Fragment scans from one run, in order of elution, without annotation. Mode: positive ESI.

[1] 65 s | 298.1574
84.082=0.07
103.053=0.06
120.080=0.42
121.083=0.03
127.124=0.02
129.099=0.11
136.060=1.00
137.060=0.06
140.072=0.03
146.061=0.04
155.114=0.04
164.092=0.06
186.089=0.02
200.138=0.04

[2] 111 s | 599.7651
136.075=1.00
137.078=0.10
175.071=0.09
203.066=0.06
234.140=0.05
235.148=0.05
302.092=0.12
338.139=0.06
345.181=0.08
348.117=0.13
362.200=0.06
366.129=0.15
373.133=0.06
562.273=0.06

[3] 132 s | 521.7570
119.049=0.12
136.075=1.00
137.079=0.09
178.083=0.09
217.081=0.11
223.106=0.29
228.099=0.10
233.090=0.07
234.143=0.13
246.109=0.07
251.105=0.07
270.106=0.09
288.116=0.20
375.155=0.07

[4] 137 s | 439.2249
70.066=0.20
110.071=1.00
143.117=0.45
199.107=0.35
215.138=0.82
221.102=0.27
227.102=0.45
267.108=0.31
352.196=0.17
354.172=0.42
356.145=0.32
378.142=0.20
396.151=0.35
424.148=0.22

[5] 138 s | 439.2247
70.066=0.23
72.082=0.19
110.071=1.00
143.117=0.41
199.107=0.32
215.138=0.66
221.102=0.26
227.102=0.40
267.107=0.27
354.170=0.29
356.145=0.34
378.140=0.15
396.151=0.24
424.146=0.17

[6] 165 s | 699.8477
84.080=0.05
110.071=0.05
129.102=0.23
189.086=0.06
229.154=1.00
230.114=0.07
230.158=0.13
253.093=0.04
259.093=0.04
300.116=0.03
357.249=0.04
612.277=0.05
640.265=0.04
699.846=0.45

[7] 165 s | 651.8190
169.097=0.54
175.118=0.33
186.123=0.38
197.091=0.47
202.081=0.34
214.118=1.00
232.140=0.30
244.092=0.32
317.110=0.27
332.107=0.44
416.263=0.34
446.152=0.40
545.221=0.28
602.325=0.33

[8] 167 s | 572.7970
86.098=0.49
136.074=0.48
173.129=0.84
175.117=0.37
183.112=0.76
187.142=1.00
199.108=0.35
201.122=0.93
215.139=0.63
227.102=0.44
246.153=0.60
296.196=0.55
365.673=0.78
504.242=0.49

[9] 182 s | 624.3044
102.055=0.05
132.101=0.09
136.075=0.05
201.086=0.04
203.138=0.08
337.199=0.04
422.213=0.04
477.989=0.04
493.252=0.05
521.734=0.04
540.007=0.11
558.017=0.04
622.030=1.00
622.297=0.06

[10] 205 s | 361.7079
84.081=0.11
86.098=0.21
120.080=1.00
121.083=0.07
128.106=0.06
129.101=0.52
130.102=0.06
173.127=0.25
180.103=0.08
184.109=0.08
209.091=0.15
226.118=0.14
233.162=0.10
304.165=0.07

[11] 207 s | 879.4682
136.075=0.21
183.149=0.37
211.144=0.22
249.159=0.31
260.196=0.20
277.155=0.22
282.181=0.19
375.222=0.15
585.362=0.22
740.892=1.00
741.394=0.76
741.895=0.38
742.395=0.13
879.468=0.38

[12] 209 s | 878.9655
136.074=0.18
183.148=0.45
211.143=0.23
249.160=0.37
260.196=0.22
277.154=0.26
282.179=0.20
374.207=0.20
375.222=0.20
585.361=0.19
740.893=1.00
741.393=0.90
741.898=0.45
878.965=0.35

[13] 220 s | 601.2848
110.069=1.00
120.079=0.62
129.099=0.86
136.073=0.54
159.086=0.22
201.118=0.19
207.119=0.27
215.137=0.17
235.115=0.51
237.118=0.57
265.112=0.21
282.114=0.17
400.153=0.16
601.283=0.27

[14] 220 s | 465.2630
86.095=0.48
120.078=1.00
130.084=0.33
132.101=0.23
136.071=0.39
147.109=0.22
159.088=0.49
167.084=0.17
203.073=0.18
207.108=0.29
208.112=0.29
318.199=0.22

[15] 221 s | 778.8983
86.094=0.32
201.117=0.33
203.060=0.35
270.138=0.24
288.147=0.31
298.132=0.60
316.141=0.40
385.162=1.00
386.164=0.21
403.172=0.56
477.761=0.29
487.287=0.20
498.243=0.38
603.283=0.22

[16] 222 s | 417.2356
130.060=0.30
132.075=0.21
144.075=0.15
145.071=0.07
159.085=1.00
160.089=0.10
170.053=0.39
186.120=0.28
187.079=0.31
196.104=0.06
213.131=0.22
241.124=0.30
258.150=0.47
259.154=0.07

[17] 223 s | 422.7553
86.093=1.00
104.050=0.12
120.077=0.23
129.096=0.39
130.082=0.20
147.107=0.42
157.091=0.16
157.127=0.77
169.128=0.19
171.105=0.36
180.096=0.13
217.128=0.20
270.171=0.55
278.141=0.37

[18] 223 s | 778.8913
86.093=0.32
173.122=0.31
201.115=0.44
203.058=0.36
288.146=0.35
298.129=0.67
300.146=0.27
316.140=0.35
355.148=0.26
385.159=1.00
403.169=0.59
477.757=0.35
487.283=0.28
498.239=0.40

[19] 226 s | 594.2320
126.020=0.20
208.060=0.27
227.139=0.17
253.154=0.11
317.222=0.15
335.232=0.88
336.236=0.23
353.242=0.22
354.246=0.07
460.245=0.68
461.248=0.23
478.255=1.00
479.259=0.32
480.257=0.08

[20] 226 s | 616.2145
136.073=0.20
148.001=0.29
393.234=0.67
394.238=0.23
411.245=0.62
412.248=0.15
478.256=0.13
500.237=0.23
518.247=0.60
519.249=0.13
534.212=0.29
536.257=1.00
537.260=0.33
539.999=0.17

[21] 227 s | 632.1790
110.069=0.03
120.078=0.05
136.072=0.03
215.133=0.03
534.212=1.00
535.215=0.33
536.212=0.08
538.209=0.02
552.223=0.22
553.224=0.06
554.225=0.02

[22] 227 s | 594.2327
126.019=0.20
208.060=0.22
227.139=0.14
253.153=0.12
317.221=0.13
335.232=0.83
336.235=0.18
353.243=0.28
354.245=0.07
460.246=0.62
461.249=0.17
478.256=1.00
479.259=0.30
480.255=0.07

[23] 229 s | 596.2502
126.020=0.14
199.145=0.06
208.060=0.12
209.130=0.04
213.161=0.06
227.139=0.10
227.176=0.05
319.239=0.15
337.249=0.45
338.252=0.13
462.262=1.00
463.266=0.32
464.264=0.08
480.273=0.10

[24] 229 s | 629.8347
86.097=0.05
104.052=0.05
173.125=0.06
186.122=0.12
201.120=0.08
213.085=0.05
284.119=0.06
397.196=0.04
441.194=0.05
462.265=0.03
464.254=0.04
536.230=1.00
537.234=0.08
554.240=0.11

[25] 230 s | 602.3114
86.096=0.19
199.178=0.20
208.060=0.17
213.159=0.16
227.141=0.16
320.240=0.19
337.247=0.46
338.251=0.78
339.259=0.18
462.263=0.43
463.267=0.79
464.262=0.55
465.265=1.00
466.265=0.24

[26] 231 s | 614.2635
148.002=0.22
279.131=0.21
337.251=0.24
338.256=0.08
395.254=0.17
462.264=1.00
463.267=0.27
480.275=0.16
484.246=0.25
500.213=0.13
502.256=0.25
520.265=0.27
536.231=0.34
537.233=0.08

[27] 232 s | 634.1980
86.097=0.17
136.074=0.18
171.146=0.13
199.142=0.12
199.178=0.74
200.183=0.10
227.173=0.97
228.177=0.11
256.142=0.10
284.136=0.10
326.240=0.36
344.179=0.15
536.231=1.00
537.234=0.32

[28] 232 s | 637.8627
86.096=0.19
136.074=0.18
171.148=0.13
175.117=0.12
199.143=0.12
199.178=0.72
200.182=0.10
227.173=1.00
228.176=0.15
284.136=0.13
326.242=0.38
344.179=0.14
536.232=0.17
537.236=0.17

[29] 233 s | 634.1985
86.096=0.08
136.075=0.07
171.147=0.06
175.117=0.05
199.141=0.06
199.179=0.33
227.173=0.45
228.176=0.06
326.240=0.14
344.181=0.10
536.232=1.00
537.235=0.31
538.232=0.08
554.244=0.10

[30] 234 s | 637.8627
86.096=0.32
136.074=0.24
171.148=0.12
175.118=0.16
199.142=0.13
199.178=0.72
200.179=0.11
227.173=1.00
228.176=0.20
326.239=0.37
536.231=0.74
537.236=0.90
538.233=0.32
542.247=0.29

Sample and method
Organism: Mus musculus
Instrument: impact
Sample: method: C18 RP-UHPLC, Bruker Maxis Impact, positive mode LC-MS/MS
